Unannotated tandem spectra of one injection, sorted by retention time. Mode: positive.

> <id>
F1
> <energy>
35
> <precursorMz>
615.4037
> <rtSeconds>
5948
picco 221.2017 int. 5
picco 247.2488 int. 4
picco 261.2115 int. 6
picco 299.2391 int. 6
picco 377.3361 int. 5
picco 389.2817 int. 4
picco 429.3508 int. 19
picco 539.5278 int. 5
picco 557.4507 int. 19
picco 597.4832 int. 100
//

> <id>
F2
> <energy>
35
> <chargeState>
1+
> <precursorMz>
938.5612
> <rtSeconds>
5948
picco 417.3145 int. 11
picco 557.4917 int. 8
picco 659.4102 int. 7
picco 670.2510 int. 8
picco 703.6038 int. 9
picco 739.2370 int. 15
picco 802.7739 int. 6
picco 902.8843 int. 40
picco 903.5345 int. 100
picco 919.6275 int. 21
//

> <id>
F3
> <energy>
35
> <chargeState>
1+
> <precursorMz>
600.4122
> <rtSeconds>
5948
picco 233.1546 int. 21
picco 365.3861 int. 21
picco 377.4194 int. 52
picco 417.4277 int. 26
picco 431.4502 int. 54
picco 541.5851 int. 23
picco 563.5399 int. 25
picco 581.4759 int. 100
picco 582.4978 int. 51
picco 583.3962 int. 29
//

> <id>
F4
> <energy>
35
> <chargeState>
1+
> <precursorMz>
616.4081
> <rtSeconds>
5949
picco 247.2506 int. 7
picco 261.1678 int. 9
picco 377.2351 int. 6
picco 429.3740 int. 26
picco 447.3751 int. 5
picco 557.4294 int. 18
picco 558.6099 int. 7
picco 579.4509 int. 5
picco 597.4706 int. 100
picco 598.5446 int. 33
//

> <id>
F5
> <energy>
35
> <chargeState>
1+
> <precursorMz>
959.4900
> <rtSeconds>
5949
picco 471.2681 int. 19
picco 527.3314 int. 28
picco 669.3946 int. 1
picco 671.2441 int. 1
picco 692.6441 int. 1
picco 732.6185 int. 1
picco 776.4293 int. 2
picco 795.5388 int. 100
picco 923.5598 int. 1
picco 941.5483 int. 1
//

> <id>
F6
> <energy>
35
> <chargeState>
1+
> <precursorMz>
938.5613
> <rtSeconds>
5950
picco 557.7653 int. 8
picco 622.3558 int. 6
picco 659.6111 int. 10
picco 685.6036 int. 6
picco 717.8511 int. 6
picco 846.0787 int. 6
picco 902.4576 int. 6
picco 903.4595 int. 100
picco 919.6351 int. 6
picco 920.7067 int. 13
//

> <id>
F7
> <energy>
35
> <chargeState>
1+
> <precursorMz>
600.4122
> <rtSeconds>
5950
picco 209.1209 int. 21
picco 365.2642 int. 18
picco 377.3712 int. 43
picco 417.4282 int. 31
picco 431.3824 int. 38
picco 541.4898 int. 30
picco 563.5184 int. 20
picco 581.4763 int. 100
picco 582.6251 int. 42
picco 583.4979 int. 25
//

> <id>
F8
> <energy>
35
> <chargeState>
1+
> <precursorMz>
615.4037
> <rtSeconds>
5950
picco 221.0588 int. 7
picco 261.2405 int. 8
picco 287.2039 int. 6
picco 299.2746 int. 6
picco 377.3547 int. 6
picco 429.3373 int. 25
picco 557.4095 int. 16
picco 558.5251 int. 9
picco 597.4790 int. 100
picco 598.5778 int. 34
//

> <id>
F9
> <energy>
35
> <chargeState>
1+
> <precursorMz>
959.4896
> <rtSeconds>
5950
picco 471.2914 int. 20
picco 514.9567 int. 2
picco 527.2719 int. 21
picco 589.2565 int. 1
picco 772.4708 int. 2
picco 793.1144 int. 2
picco 794.9702 int. 7
picco 795.6049 int. 100
picco 880.3178 int. 1
picco 941.1399 int. 2
//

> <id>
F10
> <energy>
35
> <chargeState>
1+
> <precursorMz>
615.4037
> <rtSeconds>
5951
picco 247.1700 int. 5
picco 261.2413 int. 7
picco 299.2690 int. 4
picco 363.3388 int. 5
picco 377.4374 int. 4
picco 389.2945 int. 6
picco 429.4288 int. 19
picco 539.3824 int. 4
picco 557.4529 int. 19
picco 597.4332 int. 100
//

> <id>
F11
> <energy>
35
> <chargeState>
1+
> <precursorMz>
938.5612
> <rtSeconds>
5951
picco 417.3172 int. 11
picco 604.8883 int. 9
picco 738.9304 int. 6
picco 739.6443 int. 9
picco 876.6996 int. 9
picco 879.5128 int. 8
picco 891.5901 int. 7
picco 903.4126 int. 100
picco 918.8691 int. 8
picco 919.9479 int. 26
//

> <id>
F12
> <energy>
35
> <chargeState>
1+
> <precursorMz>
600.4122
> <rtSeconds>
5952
picco 209.1504 int. 15
picco 377.3554 int. 36
picco 417.3900 int. 16
picco 431.2914 int. 34
picco 459.3978 int. 15
picco 541.5292 int. 22
picco 563.4615 int. 19
picco 581.4987 int. 100
picco 582.4290 int. 32
picco 583.4119 int. 23
//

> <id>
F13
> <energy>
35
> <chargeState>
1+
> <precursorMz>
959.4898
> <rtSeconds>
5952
picco 471.1727 int. 15
picco 527.3776 int. 21
picco 619.1562 int. 1
picco 637.1255 int. 2
picco 795.5464 int. 100
picco 824.5646 int. 1
picco 898.9146 int. 1
picco 923.2516 int. 2
picco 940.2121 int. 2
picco 941.1873 int. 4
//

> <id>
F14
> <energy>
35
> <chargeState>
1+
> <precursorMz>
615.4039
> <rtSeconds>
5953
picco 261.1482 int. 8
picco 299.3638 int. 5
picco 389.2939 int. 6
picco 429.3673 int. 22
picco 509.4197 int. 6
picco 523.4737 int. 5
picco 539.5079 int. 5
picco 557.4555 int. 16
picco 579.4891 int. 5
picco 597.4916 int. 100
//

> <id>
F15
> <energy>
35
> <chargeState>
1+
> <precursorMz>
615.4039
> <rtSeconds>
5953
picco 221.2150 int. 7
picco 261.0923 int. 6
picco 311.2012 int. 5
picco 377.4083 int. 6
picco 389.3229 int. 6
picco 429.3392 int. 25
picco 557.3748 int. 17
picco 558.4373 int. 6
picco 597.4458 int. 100
picco 598.4628 int. 31
//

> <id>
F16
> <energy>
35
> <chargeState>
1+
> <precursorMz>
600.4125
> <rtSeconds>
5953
picco 365.2780 int. 20
picco 377.2712 int. 40
picco 417.2912 int. 17
picco 431.3015 int. 36
picco 459.3763 int. 16
picco 541.4974 int. 29
picco 563.5164 int. 24
picco 581.5095 int. 100
picco 582.5726 int. 34
picco 583.4521 int. 22
//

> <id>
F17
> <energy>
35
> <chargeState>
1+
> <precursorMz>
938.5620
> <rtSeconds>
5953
picco 645.6096 int. 8
picco 737.6774 int. 8
picco 739.4545 int. 17
picco 879.6268 int. 14
picco 885.6499 int. 11
picco 891.8825 int. 18
picco 903.3218 int. 100
picco 907.2113 int. 7
picco 919.6400 int. 28
picco 921.2421 int. 7
//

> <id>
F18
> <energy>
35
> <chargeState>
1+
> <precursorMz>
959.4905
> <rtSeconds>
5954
picco 471.2023 int. 28
picco 471.8166 int. 4
picco 527.2870 int. 34
picco 553.4956 int. 2
picco 605.6227 int. 2
picco 631.3959 int. 3
picco 795.4717 int. 100
picco 813.5903 int. 3
picco 940.0942 int. 2
picco 941.3027 int. 2
//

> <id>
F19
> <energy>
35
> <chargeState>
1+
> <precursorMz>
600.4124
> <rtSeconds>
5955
picco 209.2109 int. 18
picco 233.1039 int. 20
picco 377.3383 int. 35
picco 417.3426 int. 22
picco 431.4128 int. 37
picco 459.3325 int. 19
picco 541.3441 int. 26
picco 563.4675 int. 31
picco 581.4665 int. 100
picco 582.5057 int. 40
//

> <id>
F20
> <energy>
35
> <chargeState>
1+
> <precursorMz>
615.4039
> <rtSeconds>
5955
picco 221.2166 int. 6
picco 247.1693 int. 6
picco 261.2096 int. 7
picco 389.4182 int. 5
picco 429.3248 int. 28
picco 445.3057 int. 5
picco 557.3992 int. 20
picco 558.5115 int. 7
picco 597.4853 int. 100
picco 598.4428 int. 32
//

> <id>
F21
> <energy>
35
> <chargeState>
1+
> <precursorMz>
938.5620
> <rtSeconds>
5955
picco 449.0079 int. 6
picco 685.8965 int. 8
picco 739.4339 int. 12
picco 769.6815 int. 6
picco 808.6125 int. 6
picco 885.6053 int. 13
picco 903.4977 int. 100
picco 919.6147 int. 11
picco 920.2468 int. 7
picco 920.9709 int. 8
//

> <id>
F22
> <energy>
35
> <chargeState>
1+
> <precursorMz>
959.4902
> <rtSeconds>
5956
picco 471.3052 int. 14
picco 527.2036 int. 17
picco 672.2926 int. 1
picco 751.6688 int. 1
picco 795.4865 int. 100
picco 807.3184 int. 2
picco 905.3743 int. 2
picco 914.6829 int. 1
picco 940.3829 int. 3
picco 941.7216 int. 2
//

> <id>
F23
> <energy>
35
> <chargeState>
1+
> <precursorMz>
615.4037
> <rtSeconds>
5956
picco 247.2263 int. 6
picco 261.1716 int. 8
picco 299.2656 int. 6
picco 377.3501 int. 5
picco 389.4500 int. 7
picco 429.3473 int. 21
picco 497.4789 int. 5
picco 557.4572 int. 19
picco 579.5428 int. 5
picco 597.4816 int. 100
//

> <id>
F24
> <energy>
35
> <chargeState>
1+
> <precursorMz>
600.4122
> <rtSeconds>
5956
picco 233.2369 int. 14
picco 365.3047 int. 15
picco 377.3082 int. 39
picco 417.3286 int. 22
picco 431.4088 int. 28
picco 459.4188 int. 15
picco 541.4927 int. 25
picco 563.5249 int. 23
picco 581.4661 int. 100
picco 582.5321 int. 32
//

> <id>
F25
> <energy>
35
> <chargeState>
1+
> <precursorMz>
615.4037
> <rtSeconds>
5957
picco 247.2400 int. 6
picco 261.1973 int. 8
picco 299.2633 int. 6
picco 377.3508 int. 7
picco 389.4219 int. 5
picco 429.3267 int. 24
picco 557.4599 int. 17
picco 558.4368 int. 6
picco 597.4821 int. 100
picco 598.5105 int. 27
//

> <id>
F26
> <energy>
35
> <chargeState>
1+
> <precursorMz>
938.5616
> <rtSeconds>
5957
picco 309.3000 int. 7
picco 417.1677 int. 7
picco 641.3320 int. 8
picco 666.5104 int. 8
picco 738.3350 int. 12
picco 807.4605 int. 8
picco 885.2038 int. 7
picco 903.3918 int. 100
picco 919.7718 int. 14
picco 920.6697 int. 8
//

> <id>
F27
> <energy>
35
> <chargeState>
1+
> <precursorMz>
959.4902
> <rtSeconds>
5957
picco 471.2620 int. 20
picco 527.4451 int. 21
picco 654.2542 int. 2
picco 703.4905 int. 1
picco 795.4767 int. 100
picco 825.4469 int. 1
picco 899.5598 int. 2
picco 930.2004 int. 2
picco 940.4814 int. 6
picco 941.7966 int. 8
//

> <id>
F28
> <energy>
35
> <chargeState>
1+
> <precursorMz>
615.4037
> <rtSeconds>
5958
picco 221.1873 int. 5
picco 261.1545 int. 7
picco 299.1757 int. 5
picco 311.2310 int. 5
picco 389.3255 int. 6
picco 429.4298 int. 21
picco 447.3503 int. 4
picco 539.4760 int. 5
picco 557.4141 int. 18
picco 597.4604 int. 100
//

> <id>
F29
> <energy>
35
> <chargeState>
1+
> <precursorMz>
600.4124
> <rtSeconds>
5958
picco 233.1499 int. 16
picco 365.3661 int. 15
picco 377.2970 int. 39
picco 413.3981 int. 14
picco 417.3430 int. 18
picco 431.3682 int. 43
picco 541.3653 int. 24
picco 563.4623 int. 18
picco 581.5120 int. 100
picco 582.5482 int. 34
//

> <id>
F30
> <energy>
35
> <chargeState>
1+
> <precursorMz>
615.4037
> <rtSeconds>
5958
picco 261.2587 int. 6
picco 311.3133 int. 5
picco 377.3341 int. 8
picco 389.1719 int. 7
picco 429.3275 int. 21
picco 430.3604 int. 5
picco 557.4869 int. 18
picco 558.5202 int. 7
picco 597.4215 int. 100
picco 598.4752 int. 25
//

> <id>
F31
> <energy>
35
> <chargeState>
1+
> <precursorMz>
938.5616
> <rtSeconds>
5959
picco 471.3611 int. 8
picco 597.2227 int. 6
picco 721.8128 int. 6
picco 739.1447 int. 6
picco 892.3593 int. 8
picco 893.5888 int. 6
picco 894.7307 int. 7
picco 903.5097 int. 100
picco 919.6203 int. 16
picco 920.4136 int. 19
//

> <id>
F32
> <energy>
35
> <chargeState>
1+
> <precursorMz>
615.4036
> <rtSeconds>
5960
picco 247.2610 int. 5
picco 261.1788 int. 6
picco 311.3045 int. 6
picco 377.3493 int. 6
picco 389.2607 int. 5
picco 429.3714 int. 21
picco 447.4175 int. 6
picco 539.4782 int. 5
picco 557.5501 int. 21
picco 597.4134 int. 100
//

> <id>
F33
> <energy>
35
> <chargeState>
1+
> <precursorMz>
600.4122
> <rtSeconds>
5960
picco 233.1160 int. 13
picco 365.3516 int. 16
picco 377.3288 int. 26
picco 417.3574 int. 20
picco 431.3752 int. 31
picco 541.4405 int. 25
picco 557.4997 int. 17
picco 563.5484 int. 20
picco 581.5298 int. 100
picco 582.5808 int. 26
//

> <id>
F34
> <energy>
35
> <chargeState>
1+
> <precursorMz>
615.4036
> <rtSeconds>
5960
picco 247.2632 int. 6
picco 261.2650 int. 7
picco 311.1680 int. 5
picco 377.3026 int. 6
picco 429.3699 int. 22
picco 430.4210 int. 6
picco 557.4794 int. 18
picco 558.4692 int. 6
picco 597.4706 int. 100
picco 598.4780 int. 30
//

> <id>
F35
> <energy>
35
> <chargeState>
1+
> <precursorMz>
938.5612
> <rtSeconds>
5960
picco 417.2512 int. 6
picco 676.5284 int. 5
picco 721.5063 int. 5
picco 739.3670 int. 15
picco 848.5703 int. 6
picco 877.6146 int. 7
picco 888.6263 int. 5
picco 901.5331 int. 5
picco 903.4402 int. 100
picco 919.7506 int. 13
//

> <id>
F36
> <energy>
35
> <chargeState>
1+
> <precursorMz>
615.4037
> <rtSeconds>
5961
picco 221.1367 int. 5
picco 247.2016 int. 7
picco 261.2701 int. 6
picco 299.2565 int. 5
picco 363.3047 int. 4
picco 389.2523 int. 4
picco 429.4269 int. 27
picco 539.4530 int. 5
picco 557.4116 int. 20
picco 597.4343 int. 100
//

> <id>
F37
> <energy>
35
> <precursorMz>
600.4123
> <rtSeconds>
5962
picco 208.9977 int. 15
picco 233.1188 int. 12
picco 377.2586 int. 26
picco 417.3880 int. 18
picco 431.2984 int. 26
picco 541.5201 int. 20
picco 557.5328 int. 12
picco 563.5471 int. 15
picco 581.5244 int. 100
picco 582.5546 int. 30
//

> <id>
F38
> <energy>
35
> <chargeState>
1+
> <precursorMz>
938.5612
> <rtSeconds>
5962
picco 417.2002 int. 9
picco 431.2347 int. 6
picco 471.2953 int. 7
picco 673.5189 int. 6
picco 739.2300 int. 19
picco 885.4257 int. 8
picco 903.3541 int. 100
picco 907.7514 int. 5
picco 919.7693 int. 31
picco 920.7254 int. 17
//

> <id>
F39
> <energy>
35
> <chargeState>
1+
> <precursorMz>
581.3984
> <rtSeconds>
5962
picco 269.2799 int. 9
picco 289.1462 int. 8
picco 299.3080 int. 9
picco 311.2968 int. 9
picco 395.3234 int. 14
picco 413.3381 int. 29
picco 481.3455 int. 15
picco 505.5735 int. 11
picco 523.6750 int. 9
picco 563.4300 int. 100
//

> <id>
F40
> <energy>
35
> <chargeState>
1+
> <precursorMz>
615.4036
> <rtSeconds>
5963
picco 247.1942 int. 5
picco 261.2178 int. 7
picco 285.2789 int. 5
picco 299.2220 int. 7
picco 363.3615 int. 6
picco 389.2723 int. 5
picco 429.3828 int. 23
picco 523.3550 int. 5
picco 557.4936 int. 15
picco 597.4475 int. 100
//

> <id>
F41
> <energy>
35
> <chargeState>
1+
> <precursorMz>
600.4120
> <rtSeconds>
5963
picco 209.0451 int. 15
picco 365.3262 int. 15
picco 377.3198 int. 32
picco 417.3943 int. 19
picco 431.3345 int. 32
picco 507.5566 int. 11
picco 541.4929 int. 28
picco 563.5214 int. 19
picco 581.4849 int. 100
picco 582.4517 int. 32
//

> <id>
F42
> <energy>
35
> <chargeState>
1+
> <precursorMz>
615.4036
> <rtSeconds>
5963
picco 221.0647 int. 6
picco 247.2717 int. 7
picco 261.2131 int. 7
picco 311.2397 int. 5
picco 363.2786 int. 5
picco 429.3416 int. 23
picco 557.4376 int. 16
picco 558.4057 int. 8
picco 597.4732 int. 100
picco 598.5290 int. 32
//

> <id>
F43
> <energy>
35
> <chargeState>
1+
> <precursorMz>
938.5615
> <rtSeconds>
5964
picco 458.2156 int. 6
picco 471.3919 int. 8
picco 721.6238 int. 9
picco 739.2933 int. 14
picco 877.6409 int. 5
picco 884.8665 int. 5
picco 901.7288 int. 5
picco 903.4984 int. 100
picco 919.4899 int. 15
picco 920.5045 int. 5
//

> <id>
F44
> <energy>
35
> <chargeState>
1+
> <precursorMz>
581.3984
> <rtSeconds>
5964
picco 247.2438 int. 8
picco 299.3481 int. 8
picco 311.2986 int. 8
picco 395.3862 int. 12
picco 413.3076 int. 24
picco 481.4808 int. 10
picco 505.5335 int. 12
picco 523.5086 int. 18
picco 539.6442 int. 8
picco 563.5309 int. 100
//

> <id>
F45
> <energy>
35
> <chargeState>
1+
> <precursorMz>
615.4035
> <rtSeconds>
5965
picco 221.2230 int. 5
picco 261.1231 int. 6
picco 299.3157 int. 5
picco 311.3637 int. 4
picco 351.2421 int. 4
picco 377.3831 int. 5
picco 389.3179 int. 5
picco 429.3542 int. 21
picco 557.5034 int. 16
picco 597.4222 int. 100
//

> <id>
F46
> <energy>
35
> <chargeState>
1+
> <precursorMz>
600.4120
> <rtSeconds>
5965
picco 209.1049 int. 12
picco 233.1639 int. 13
picco 365.3387 int. 15
picco 377.3158 int. 21
picco 417.3555 int. 15
picco 431.3948 int. 21
picco 541.3632 int. 19
picco 563.4853 int. 17
picco 581.4866 int. 100
picco 582.4997 int. 32
//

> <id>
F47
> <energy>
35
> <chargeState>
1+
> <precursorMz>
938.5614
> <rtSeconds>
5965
picco 417.3650 int. 5
picco 471.3636 int. 8
picco 557.4832 int. 6
picco 575.3724 int. 9
picco 635.3318 int. 5
picco 739.3446 int. 8
picco 885.2659 int. 7
picco 903.3052 int. 100
picco 919.7300 int. 12
picco 920.9481 int. 6
//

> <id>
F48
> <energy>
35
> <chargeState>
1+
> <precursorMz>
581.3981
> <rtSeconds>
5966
picco 269.2129 int. 8
picco 299.3566 int. 6
picco 311.1622 int. 10
picco 395.3939 int. 15
picco 413.3449 int. 26
picco 481.3898 int. 10
picco 505.4212 int. 11
picco 523.4581 int. 16
picco 539.5309 int. 8
picco 563.4407 int. 100
//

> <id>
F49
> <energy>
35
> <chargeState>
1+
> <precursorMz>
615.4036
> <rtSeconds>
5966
picco 221.1348 int. 5
picco 247.1544 int. 5
picco 261.1513 int. 7
picco 287.1671 int. 5
picco 363.3241 int. 5
picco 377.3554 int. 6
picco 389.2872 int. 5
picco 429.3673 int. 22
picco 557.5224 int. 16
picco 597.4540 int. 100
//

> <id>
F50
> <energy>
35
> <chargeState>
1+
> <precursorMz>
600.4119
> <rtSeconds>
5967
picco 233.1714 int. 14
picco 365.3820 int. 16
picco 377.3798 int. 24
picco 413.4254 int. 11
picco 417.5037 int. 12
picco 431.3499 int. 27
picco 541.5170 int. 17
picco 563.5060 int. 19
picco 581.4609 int. 100
picco 582.4857 int. 33
//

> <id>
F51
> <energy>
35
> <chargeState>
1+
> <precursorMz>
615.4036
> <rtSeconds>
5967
picco 221.1108 int. 6
picco 247.2910 int. 6
picco 261.2231 int. 9
picco 299.2267 int. 7
picco 363.3210 int. 7
picco 429.3550 int. 23
picco 557.4628 int. 18
picco 558.4657 int. 6
picco 597.4203 int. 100
picco 598.4927 int. 42
//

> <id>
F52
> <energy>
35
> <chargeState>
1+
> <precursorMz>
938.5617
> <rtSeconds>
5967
picco 417.4502 int. 5
picco 431.1535 int. 4
picco 471.3745 int. 4
picco 599.2226 int. 4
picco 659.4767 int. 3
picco 739.4705 int. 9
picco 885.5992 int. 10
picco 901.8875 int. 5
picco 903.3629 int. 100
picco 919.3591 int. 6
//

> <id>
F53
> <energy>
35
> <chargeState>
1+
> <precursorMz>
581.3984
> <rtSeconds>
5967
picco 269.1938 int. 7
picco 299.2292 int. 10
picco 311.2339 int. 10
picco 395.3585 int. 9
picco 413.3406 int. 32
picco 481.3470 int. 12
picco 505.4616 int. 14
picco 523.4671 int. 17
picco 539.4709 int. 10
picco 563.4291 int. 100
//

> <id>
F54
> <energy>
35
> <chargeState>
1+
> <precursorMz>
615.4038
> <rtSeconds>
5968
picco 221.1168 int. 6
picco 247.0652 int. 7
picco 261.2525 int. 6
picco 299.3046 int. 6
picco 311.2608 int. 5
picco 377.3209 int. 4
picco 429.3145 int. 24
picco 523.3657 int. 5
picco 557.4940 int. 18
picco 597.4505 int. 100
//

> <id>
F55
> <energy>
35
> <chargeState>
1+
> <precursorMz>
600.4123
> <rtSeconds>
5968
picco 209.1370 int. 14
picco 233.1479 int. 15
picco 377.3413 int. 31
picco 417.3979 int. 15
picco 431.3383 int. 24
picco 541.6170 int. 17
picco 557.4744 int. 14
picco 563.5212 int. 30
picco 581.4614 int. 100
picco 582.5007 int. 43
//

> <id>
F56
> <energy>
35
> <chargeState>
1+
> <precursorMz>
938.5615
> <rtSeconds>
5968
picco 431.2028 int. 3
picco 471.4119 int. 4
picco 557.7140 int. 3
picco 575.6163 int. 6
picco 739.3632 int. 11
picco 885.4680 int. 7
picco 891.6750 int. 3
picco 902.4341 int. 2
picco 903.4568 int. 100
picco 919.4217 int. 10
//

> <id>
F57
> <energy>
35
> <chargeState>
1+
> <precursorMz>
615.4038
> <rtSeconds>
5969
picco 221.1409 int. 5
picco 261.2542 int. 8
picco 377.2521 int. 6
picco 389.3254 int. 7
picco 429.3351 int. 27
picco 430.4129 int. 5
picco 557.3776 int. 21
picco 558.5787 int. 8
picco 597.4962 int. 100
picco 598.4964 int. 31
//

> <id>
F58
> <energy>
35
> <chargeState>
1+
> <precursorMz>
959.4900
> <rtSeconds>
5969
picco 471.3014 int. 17
picco 527.3174 int. 17
picco 691.9538 int. 1
picco 762.7900 int. 1
picco 795.5787 int. 100
picco 816.5071 int. 1
picco 827.5857 int. 2
picco 913.0420 int. 1
picco 941.5978 int. 3
//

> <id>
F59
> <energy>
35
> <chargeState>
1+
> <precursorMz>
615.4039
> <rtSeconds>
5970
picco 221.2110 int. 5
picco 247.2976 int. 5
picco 261.2074 int. 7
picco 311.3644 int. 5
picco 363.1484 int. 4
picco 389.4133 int. 6
picco 429.3515 int. 23
picco 557.6054 int. 16
picco 579.4404 int. 4
picco 597.4691 int. 100
//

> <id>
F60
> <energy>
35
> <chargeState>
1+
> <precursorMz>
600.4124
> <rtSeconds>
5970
picco 209.0666 int. 14
picco 365.3117 int. 15
picco 377.3335 int. 27
picco 417.2758 int. 16
picco 431.3591 int. 30
picco 459.3622 int. 15
picco 541.3593 int. 26
picco 563.4302 int. 21
picco 581.5037 int. 100
picco 582.5129 int. 34
//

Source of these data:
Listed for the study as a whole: Petroselinum crispum, blank sample
Mass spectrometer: LTQ-FT (Thermo Fisher Scientific)
Sample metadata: treatment: cultivation shelf grown, 34S labeled; organism: Petroselinum crispum; tissue: shoot
Data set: LC-MS analysis of parsley
Repository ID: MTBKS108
